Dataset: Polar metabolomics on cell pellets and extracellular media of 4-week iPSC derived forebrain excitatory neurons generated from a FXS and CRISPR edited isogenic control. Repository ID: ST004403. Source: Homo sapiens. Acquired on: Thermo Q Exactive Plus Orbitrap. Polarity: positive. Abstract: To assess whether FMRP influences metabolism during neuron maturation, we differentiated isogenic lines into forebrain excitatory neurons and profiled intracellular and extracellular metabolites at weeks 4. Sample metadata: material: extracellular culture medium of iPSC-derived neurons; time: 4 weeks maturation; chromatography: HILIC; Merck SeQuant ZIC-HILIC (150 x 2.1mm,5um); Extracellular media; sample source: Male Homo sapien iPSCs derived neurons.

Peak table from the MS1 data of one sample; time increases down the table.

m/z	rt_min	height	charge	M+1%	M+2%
196.133	1.72	4.2e4	-	-	-
192.088	1.72	4.1e4	-	-	-
173.137	1.72	3.8e4	-	-	-
134.118	1.72	3.7e4	-	-	-
209.129	1.72	3.2e4	-	-	-
135.056	1.72	3.1e4	-	-	-
95.061	1.75	6.4e5	-	-	-
101.071	1.75	5.2e5	-	-	-
99.056	1.75	5.0e5	-	-	-
125.071	1.75	4.5e5	-	-	-
102.092	1.75	2.8e5	-	-	-
152.082	1.75	2.8e5	-	-	-
211.181	1.75	2.4e5	-	-	-
87.092	1.75	1.8e5	-	-	-
123.092	1.75	1.3e5	-	-	-
141.102	1.75	1.2e5	-	-	-
129.066	1.75	1.1e5	-	-	-
120.102	1.75	1.1e5	-	-	-
165.077	1.75	1.1e5	-	-	-
96.056	1.75	9.6e4	-	-	-
113.091	1.75	7.1e4	-	-	-
155.093	1.75	7.1e4	-	-	-
177.077	1.75	7.0e4	-	-	-
116.082	1.75	5.7e4	-	-	-
113.083	1.75	5.3e4	-	-	-
163.087	1.75	4.6e4	-	-	-
214.108	1.75	4.1e4	-	-	-
256.059	1.75	3.9e4	-	-	-
194.154	1.75	3.8e4	-	-	-
268.104	1.75	3.5e4	-	-	-
103.132	1.75	3.2e4	-	-	-
145.097	1.77	2.3e5	-	-	-
87.056	1.77	1.8e5	-	-	-
185.201	1.77	1.3e5	-	-	-
116.107	1.77	1.3e5	-	-	-
108.056	1.77	1.2e5	-	-	-
193.109	1.77	1.1e5	-	-	-
150.066	1.77	8.5e4	-	-	-
184.108	1.77	6.4e4	-	-	-
187.098	1.77	5.4e4	-	-	-
144.113	1.77	4.2e4	-	-	-
117.091	1.77	3.4e4	-	-	-
123.081	1.77	3.2e4	-	-	-
75.056	1.79	1.4e5	-	-	-
177.114	1.79	1.1e5	-	-	-
99.075	1.79	7.7e4	-	-	-
169.109	1.79	5.1e4	-	-	-
182.118	1.79	4.9e4	-	-	-
159.100	1.79	4.1e4	-	-	-
176.082	1.79	3.6e4	-	-	-
194.093	1.79	3.6e4	-	-	-
83.050	1.79	3.5e4	-	-	-
84.081	1.82	3.1e5	-	-	-
134.071	1.82	1.8e5	-	-	-
179.093	1.82	1.7e5	-	-	-
105.045	1.82	1.2e5	-	-	-
353.207	1.82	5.0e4	-	-	-
328.296	1.82	4.8e4	-	-	-
252.025	1.82	4.8e4	-	-	-
186.149	1.82	4.3e4	-	-	-
225.123	1.82	4.2e4	-	-	-
74.061	1.84	5.5e5	-	-	-
136.087	1.84	4.9e5	-	-	-
109.076	1.84	3.1e5	-	-	-
149.082	1.84	2.7e5	-	-	-
139.087	1.84	1.9e5	-	-	-
138.103	1.84	1.7e5	-	-	-
102.067	1.84	1.4e5	-	-	-
179.126	1.84	1.1e5	-	-	-
153.077	1.84	1.1e5	-	-	-
141.077	1.84	8.8e4	-	-	-
189.114	1.84	7.3e4	-	-	-
214.099	1.84	5.5e4	-	-	-
88.051	1.84	4.6e4	-	-	-
135.081	1.84	4.5e4	-	-	-
111.092	1.87	6.4e5	1	7	-
137.082	1.87	3.4e5	-	-	-
154.098	1.87	2.8e5	-	-	-
128.082	1.87	2.4e5	-	-	-
100.051	1.87	2.1e5	-	-	-
150.103	1.87	2.0e5	-	-	-
175.098	1.87	1.9e5	-	-	-
126.103	1.87	1.5e5	-	-	-
164.082	1.87	1.3e5	-	-	-
101.108	1.87	1.1e5	-	-	-
191.093	1.87	1.0e5	-	-	-
74.080	1.87	9.6e4	-	-	-
142.098	1.87	7.7e4	-	-	-
144.077	1.87	6.9e4	-	-	-
207.124	1.87	6.3e4	-	-	-
71.061	1.87	4.9e4	-	-	-
139.062	1.87	4.7e4	-	-	-
105.074	1.87	4.4e4	-	-	-
232.119	1.87	4.3e4	-	-	-
178.073	1.87	3.5e4	-	-	-
140.082	1.89	5.9e5	-	-	-
125.082	1.89	3.8e5	-	-	-
85.077	1.89	3.4e5	-	-	-
163.098	1.89	2.6e5	-	-	-
148.087	1.89	2.1e5	-	-	-
139.098	1.89	1.3e5	-	-	-
99.067	1.89	1.0e5	-	-	-
188.093	1.89	9.6e4	-	-	-
165.114	1.89	9.6e4	-	-	-
146.165	1.89	8.4e4	-	-	-
178.098	1.89	7.7e4	-	-	-
142.061	1.89	7.7e4	-	-	-
162.103	1.89	7.6e4	-	-	-
228.123	1.89	5.9e4	-	-	-
220.119	1.89	5.8e4	-	-	-
100.087	1.89	5.8e4	-	-	-
154.073	1.89	4.6e4	-	-	-
164.107	1.89	3.9e4	-	-	-
924.270	1.91	4.8e5	1	91	80
151.098	1.91	2.4e5	-	-	-
311.126	1.91	1.1e5	-	-	-
82.066	1.91	9.8e4	-	-	-
537.149	1.91	9.1e4	-	-	-
205.109	1.91	8.0e4	-	-	-
176.093	1.91	7.1e4	-	-	-
78.023	1.91	6.2e4	-	-	-
308.026	1.91	5.6e4	-	-	-
173.082	1.91	5.6e4	-	-	-
171.186	1.91	5.4e4	-	-	-
204.088	1.91	4.8e4	-	-	-
208.170	1.91	3.6e4	-	-	-
445.120	1.94	4.5e5	1	37	24
463.131	1.94	4.1e5	1	42	-
355.070	1.94	2.5e5	1	26	-
248.059	1.94	1.7e5	-	-	-
190.072	1.94	1.7e5	-	-	-
322.078	1.94	1.4e5	-	-	-
686.179	1.94	1.3e5	-	-	-
519.140	1.94	1.0e5	-	-	-
612.162	1.94	1.0e5	-	-	-
687.181	1.94	9.6e4	1	69	-
149.045	1.94	8.2e4	-	-	-
760.197	1.94	8.0e4	-	-	-
299.062	1.94	6.0e4	-	-	-
223.064	1.96	5.9e5	-	-	-
297.083	1.96	4.6e5	-	-	-
480.157	1.96	2.4e5	1	44	27
389.112	1.96	1.8e5	-	-	-
114.074	1.96	9.9e4	-	-	-
224.063	1.96	9.3e4	-	-	-
999.288	1.96	8.8e4	-	-	-
494.207	1.96	8.1e4	-	-	-
225.061	1.96	7.8e4	-	-	-
998.289	1.96	7.4e4	-	-	-
834.220	1.96	7.4e4	-	-	-
613.162	1.96	7.2e4	-	-	-
429.089	1.96	7.0e4	-	-	-
466.176	1.99	4.2e5	1	21	-
449.149	1.99	2.5e5	-	-	-
451.165	1.99	1.2e5	-	-	-
101.035	1.99	9.7e4	-	-	-
610.184	2.01	6.9e5	-	-	-
113.060	2.01	4.4e5	-	-	-
416.228	2.01	4.1e5	-	-	-
449.349	2.01	2.7e5	-	-	-
343.199	2.01	2.5e5	-	-	-
318.191	2.01	1.9e5	-	-	-
430.203	2.03	6.6e5	-	-	-
97.027	2.03	6.4e5	-	-	-
413.176	2.03	5.2e5	-	-	-
508.180	2.03	4.9e5	-	-	-
281.102	2.03	4.8e5	-	-	-
369.170	2.03	3.9e5	-	-	-
421.317	2.03	3.9e5	1	33	-
684.203	2.03	3.4e5	1	65	-
91.055	2.03	3.0e5	-	-	-
612.184	2.03	2.7e5	-	-	-
119.049	2.03	2.1e5	-	-	-
243.183	2.06	4.5e5	-	-	-
147.065	2.06	2.2e5	-	-	-
104.474	2.08	2.3e5	-	-	-
283.058	2.10	2.7e5	-	-	-
104.587	2.10	1.8e5	-	-	-
236.032	2.10	1.7e5	-	-	-
686.202	2.10	1.5e5	-	-	-
137.096	2.10	1.4e5	-	-	-
104.362	2.13	4.7e5	-	-	-
137.046	2.13	4.6e5	-	-	-
316.212	2.13	2.2e5	-	-	-
401.159	2.13	1.9e5	-	-	-
106.053	2.13	1.8e5	-	-	-
213.016	2.13	1.7e5	-	-	-
72.045	2.13	1.2e5	-	-	-
195.005	2.15	3.6e5	-	-	-
109.051	2.15	3.0e5	-	-	-
117.786	2.15	2.9e5	-	-	-
692.255	2.15	2.2e5	-	-	-
470.228	2.17	6.7e5	-	-	-
962.264	2.17	6.4e5	-	-	-
420.202	2.17	4.7e5	-	-	-
403.175	2.17	4.0e5	-	-	-
469.806	2.17	3.5e5	-	-	-
223.154	2.17	3.3e5	-	-	-
206.123	2.17	2.5e5	-	-	-
508.100	2.17	2.4e5	-	-	-
279.093	2.20	1.7e5	-	-	-
248.128	2.22	4.6e5	-	-	-
691.252	2.22	3.8e5	-	-	-
416.285	2.22	2.3e5	-	-	-
386.275	2.22	1.9e5	-	-	-
372.259	2.25	4.4e5	-	-	-
123.081	2.25	3.6e5	-	-	-
456.129	2.25	3.0e5	-	-	-
97.065	2.25	2.2e5	-	-	-
963.266	2.25	2.1e5	-	-	-
115.076	2.25	1.9e5	-	-	-
121.101	2.25	1.5e5	-	-	-
278.160	2.25	1.3e5	-	-	-
192.102	2.25	8.5e4	-	-	-
214.144	2.27	6.7e5	1	13	-
681.231	2.27	3.2e5	-	-	-
193.134	2.27	1.4e5	-	-	-
169.086	2.27	1.2e5	-	-	-
713.234	2.27	9.1e4	-	-	-
141.091	2.27	8.0e4	-	-	-
236.128	2.29	7.3e5	-	-	-
360.202	2.29	5.7e5	-	-	-
172.133	2.29	2.7e5	-	-	-
458.144	2.29	2.5e5	-	-	-
230.248	2.29	2.2e5	-	-	-
476.307	2.29	1.7e5	-	-	-
703.213	2.29	1.6e5	-	-	-
612.184	2.29	1.6e5	-	-	-
328.233	2.29	1.6e5	-	-	-
520.334	2.29	1.4e5	-	-	-
353.048	2.29	1.4e5	-	-	-
402.270	2.29	1.4e5	-	-	-
111.081	2.29	1.3e5	-	-	-
168.138	2.29	1.2e5	-	-	-
311.207	2.29	1.1e5	-	-	-
446.295	2.29	1.0e5	-	-	-
107.086	2.29	6.5e4	-	-	-
514.108	2.32	2.0e5	-	-	-
228.196	2.32	1.9e5	-	-	-
183.102	2.32	1.3e5	-	-	-
95.086	2.32	1.2e5	-	-	-
155.107	2.32	1.2e5	-	-	-
352.233	2.32	9.3e4	-	-	-
318.191	2.32	7.9e4	-	-	-
158.154	2.34	4.9e5	-	-	-
983.243	2.34	3.5e5	1	30	-
358.243	2.34	2.7e5	-	-	-
432.281	2.34	2.5e5	-	-	-
442.112	2.34	2.5e5	1	25	-
209.138	2.34	2.4e5	-	-	-
198.185	2.34	1.3e5	-	-	-
272.258	2.34	1.3e5	-	-	-
289.249	2.34	1.2e5	-	-	-
287.139	2.34	9.9e4	-	-	-
239.128	2.34	7.5e4	-	-	-
180.175	2.34	7.3e4	-	-	-
371.102	2.34	6.6e4	-	-	-
243.207	2.34	6.5e4	-	-	-
306.155	2.34	6.0e4	-	-	-
124.076	2.34	4.1e4	-	-	-
202.144	2.36	3.4e5	-	-	-
434.181	2.36	3.1e5	-	-	-
388.254	2.36	2.9e5	-	-	-
314.217	2.36	2.6e5	-	-	-
193.144	2.36	2.2e5	-	-	-
171.186	2.36	1.9e5	-	-	-
109.102	2.36	1.8e5	-	-	-
297.191	2.36	1.5e5	-	-	-
241.155	2.36	1.4e5	-	-	-
778.285	2.36	1.3e5	-	-	-
182.058	2.36	1.3e5	-	-	-
279.170	2.36	1.2e5	-	-	-
119.086	2.36	1.2e5	-	-	-
206.058	2.36	1.2e5	-	-	-
228.086	2.36	1.1e5	-	-	-
83.050	2.36	5.9e4	-	-	-
343.295	2.39	5.3e5	1	20	-
331.130	2.39	5.3e5	-	-	-
417.154	2.39	4.1e5	1	22	-
869.238	2.39	3.8e5	1	35	-
891.219	2.39	3.8e5	1	35	-
165.031	2.39	3.6e5	-	-	-
462.212	2.39	2.8e5	1	36	-
240.123	2.39	2.4e5	-	-	-
347.104	2.39	2.0e5	-	-	-
354.205	2.39	1.7e5	-	-	-
358.186	2.39	1.3e5	-	-	-
244.060	2.39	1.1e5	-	-	-
240.232	2.39	9.7e4	-	-	-
265.112	2.39	9.0e4	-	-	-
198.128	2.39	8.8e4	-	-	-
213.160	2.39	7.8e4	-	-	-
687.201	2.39	7.0e4	-	-	-
122.097	2.39	5.6e4	-	-	-
400.080	2.41	5.5e5	-	-	-
344.228	2.41	4.7e5	-	-	-
287.233	2.41	4.4e5	1	18	-
441.128	2.41	3.1e5	-	-	-
239.106	2.41	3.0e5	-	-	-
816.249	2.41	2.9e5	-	-	-
165.112	2.41	1.3e5	-	-	-
187.144	2.41	1.0e5	-	-	-
253.165	2.41	1.0e5	-	-	-
832.239	2.41	9.7e4	-	-	-
140.038	2.41	8.8e4	-	-	-
168.069	2.41	6.5e4	-	-	-
182.093	2.41	6.4e4	-	-	-
212.165	2.44	2.0e5	-	-	-
309.181	2.44	1.4e5	-	-	-
313.176	2.44	1.2e5	-	-	-
249.134	2.44	1.1e5	-	-	-
230.175	2.44	1.0e5	-	-	-
167.107	2.44	8.6e4	-	-	-
613.184	2.44	8.4e4	-	-	-
154.123	2.44	7.6e4	-	-	-
149.096	2.44	5.5e4	-	-	-
105.074	2.44	4.4e4	-	-	-
300.202	2.46	5.7e5	-	-	-
283.175	2.46	4.0e5	-	-	-
460.160	2.46	2.7e5	-	-	-
221.170	2.46	1.9e5	-	-	-
245.186	2.46	1.8e5	-	-	-
188.071	2.46	1.8e5	-	-	-
320.197	2.46	1.6e5	-	-	-
297.102	2.46	1.5e5	-	-	-
265.155	2.46	1.3e5	-	-	-
205.097	2.46	1.2e5	-	-	-
159.092	2.46	1.0e5	-	-	-
230.139	2.46	6.4e4	-	-	-
146.060	2.46	5.7e4	-	-	-
907.258	2.46	5.4e4	-	-	-
236.165	2.46	5.4e4	-	-	-
239.139	2.48	7.2e5	1	12	-
484.165	2.48	2.8e5	-	-	-
256.175	2.48	2.7e5	-	-	-
460.218	2.48	2.5e5	-	-	-
453.344	2.48	2.5e5	-	-	-
195.088	2.48	2.3e5	-	-	-
188.128	2.48	2.3e5	-	-	-
340.260	2.48	2.3e5	-	-	-
231.170	2.48	2.2e5	-	-	-
265.129	2.48	2.1e5	-	-	-
198.149	2.48	1.8e5	-	-	-
137.046	2.48	1.8e5	-	-	-
203.092	2.48	1.6e5	-	-	-
313.097	2.48	1.5e5	-	-	-
126.092	2.48	1.5e5	-	-	-
274.165	2.48	1.2e5	-	-	-
190.050	2.48	1.2e5	-	-	-
261.121	2.48	1.1e5	-	-	-
220.097	2.48	1.1e5	-	-	-
180.102	2.48	1.0e5	-	-	-
216.160	2.48	1.0e5	-	-	-
169.134	2.48	9.4e4	-	-	-
156.102	2.48	8.5e4	-	-	-
184.133	2.48	8.1e4	-	-	-
216.123	2.48	8.0e4	-	-	-
201.160	2.48	8.0e4	-	-	-
168.102	2.48	6.5e4	-	-	-
152.107	2.48	5.6e4	-	-	-
510.136	2.51	5.6e5	-	-	-
402.212	2.51	3.9e5	-	-	-
354.145	2.51	3.7e5	1	20	-
244.098	2.51	3.2e5	-	-	-
282.114	2.51	2.7e5	2	33	-
128.954	2.51	2.3e5	-	-	-
194.081	2.51	2.2e5	-	-	-
133.086	2.51	1.2e5	-	-	-
260.072	2.51	1.0e5	-	-	-
330.191	2.51	1.0e5	-	-	-
140.107	2.51	9.9e4	-	-	-
118.123	2.51	9.8e4	-	-	-
212.128	2.51	6.3e4	-	-	-
297.138	2.51	6.2e4	-	-	-
284.961	2.51	6.0e4	-	-	-
124.040	2.51	5.7e4	-	-	-
81.070	2.51	5.7e4	-	-	-
129.055	2.51	5.2e4	-	-	-
444.066	2.53	3.0e5	1	20	-
227.175	2.53	2.6e5	-	-	-
250.051	2.53	2.4e5	-	-	-
278.248	2.53	1.4e5	-	-	-
146.154	2.53	9.2e4	-	-	-
283.165	2.53	6.8e4	-	-	-
144.048	2.56	2.7e5	-	-	-
123.041	2.56	2.5e5	-	-	-
296.135	2.56	1.4e5	-	-	-
155.118	2.56	1.1e5	-	-	-
212.085	2.56	7.4e4	-	-	-
325.179	2.56	6.3e4	-	-	-
211.108	2.56	5.4e4	-	-	-
215.158	2.56	4.9e4	-	-	-
267.174	2.58	3.9e5	-	-	-
643.192	2.58	1.6e5	1	38	-
272.186	2.58	9.5e4	-	-	-
281.107	2.58	9.0e4	-	-	-
127.050	2.58	6.8e4	-	-	-
178.098	2.58	6.6e4	-	-	-
252.123	2.58	4.1e4	-	-	-
478.079	2.60	3.2e5	-	-	-
